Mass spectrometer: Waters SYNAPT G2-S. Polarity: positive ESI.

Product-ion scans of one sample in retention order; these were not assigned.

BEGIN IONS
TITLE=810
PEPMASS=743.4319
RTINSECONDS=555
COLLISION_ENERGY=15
743.432 100
727.452 2
654.071 2
615.435 2
715.161 2
302.690 2
555.330 1
734.286 1
719.800 1
683.439 1
613.045 1
718.654 1
727.951 1
726.871 1
728.794 1
725.144 1
733.302 1
556.833 1
697.575 1
733.850 1
674.102 1
491.087 1
END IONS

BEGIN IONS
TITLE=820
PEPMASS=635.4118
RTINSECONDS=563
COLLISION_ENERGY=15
635.413 100
631.056 3
184.074 3
625.071 2
89.060 2
624.886 1
626.377 1
538.920 1
563.834 1
624.372 1
592.372 1
621.743 1
425.013 1
622.969 1
629.363 1
519.539 1
606.966 1
157.106 1
549.087 1
481.693 1
133.084 1
391.741 1
END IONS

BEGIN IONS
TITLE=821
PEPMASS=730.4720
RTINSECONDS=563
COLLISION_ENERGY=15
730.473 100
716.446 4
89.060 4
695.805 2
718.268 2
686.288 2
652.409 2
537.322 2
720.447 2
438.272 2
686.823 1
679.414 1
703.071 1
719.597 1
728.689 1
669.403 1
695.522 1
714.143 1
647.895 1
184.073 1
527.079 1
688.589 1
END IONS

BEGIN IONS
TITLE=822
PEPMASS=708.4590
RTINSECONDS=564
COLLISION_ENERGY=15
708.460 100
89.060 3
133.087 2
695.429 2
691.929 1
686.411 1
698.615 1
672.737 1
472.052 1
485.868 1
697.775 1
671.635 1
632.712 1
706.842 1
205.786 1
486.294 1
554.328 1
548.659 1
659.409 1
692.931 1
684.774 1
695.441 1
END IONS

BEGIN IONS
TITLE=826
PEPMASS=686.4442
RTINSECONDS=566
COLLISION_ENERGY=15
686.447 100
453.276 2
546.351 2
505.804 2
627.111 1
674.804 1
672.208 1
631.021 1
672.428 1
674.603 1
676.836 1
606.720 1
620.659 1
634.423 1
674.206 1
489.980 1
554.351 1
684.919 1
651.400 1
656.203 1
633.939 1
615.377 1
END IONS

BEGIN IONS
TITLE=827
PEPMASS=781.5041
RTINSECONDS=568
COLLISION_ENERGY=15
781.507 100
184.075 10
89.061 7
723.486 5
651.397 5
599.499 5
768.467 4
577.519 4
744.990 4
775.347 4
779.885 4
526.319 3
750.210 3
765.227 3
748.277 3
746.218 3
754.122 3
726.942 3
767.675 3
753.459 3
543.919 3
711.019 3
END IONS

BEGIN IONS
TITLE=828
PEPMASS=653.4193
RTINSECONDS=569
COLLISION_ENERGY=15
653.420 100
639.789 4
553.291 3
475.285 2
642.214 2
499.966 2
644.066 2
554.307 2
553.306 2
271.151 2
541.237 2
450.945 2
213.107 2
479.086 2
595.194 2
620.524 2
642.725 2
646.523 2
457.275 2
632.338 1
643.721 1
651.609 1
END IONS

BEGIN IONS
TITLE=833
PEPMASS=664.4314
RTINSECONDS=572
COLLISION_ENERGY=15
664.433 100
283.263 10
309.277 7
474.967 5
662.817 4
656.065 4
487.284 3
644.050 3
133.087 3
639.498 3
573.355 3
519.922 3
622.359 3
646.078 3
659.144 2
659.414 2
625.739 2
447.258 2
656.079 2
662.794 2
284.269 2
581.164 2
END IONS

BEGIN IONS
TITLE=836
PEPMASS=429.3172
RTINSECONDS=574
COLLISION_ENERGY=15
429.318 100
END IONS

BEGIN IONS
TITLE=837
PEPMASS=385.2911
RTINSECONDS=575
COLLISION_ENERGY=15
385.292 100
214.183 1
131.087 1
END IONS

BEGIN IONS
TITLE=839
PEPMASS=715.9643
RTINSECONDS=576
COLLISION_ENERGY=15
715.970 100
89.060 10
704.759 7
461.272 7
707.274 6
686.091 6
709.986 6
598.659 6
707.426 6
704.935 6
702.131 5
709.438 5
685.121 5
599.151 5
678.122 5
698.586 5
691.824 5
707.929 5
711.247 5
676.726 5
714.442 5
517.330 5
END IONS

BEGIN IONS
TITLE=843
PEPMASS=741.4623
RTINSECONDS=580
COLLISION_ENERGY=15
741.464 100
731.782 21
89.060 14
724.255 13
726.942 13
731.948 13
716.948 12
732.067 12
729.264 11
709.928 11
536.933 11
133.086 10
724.790 10
727.972 10
717.449 9
690.844 9
739.951 9
714.443 9
END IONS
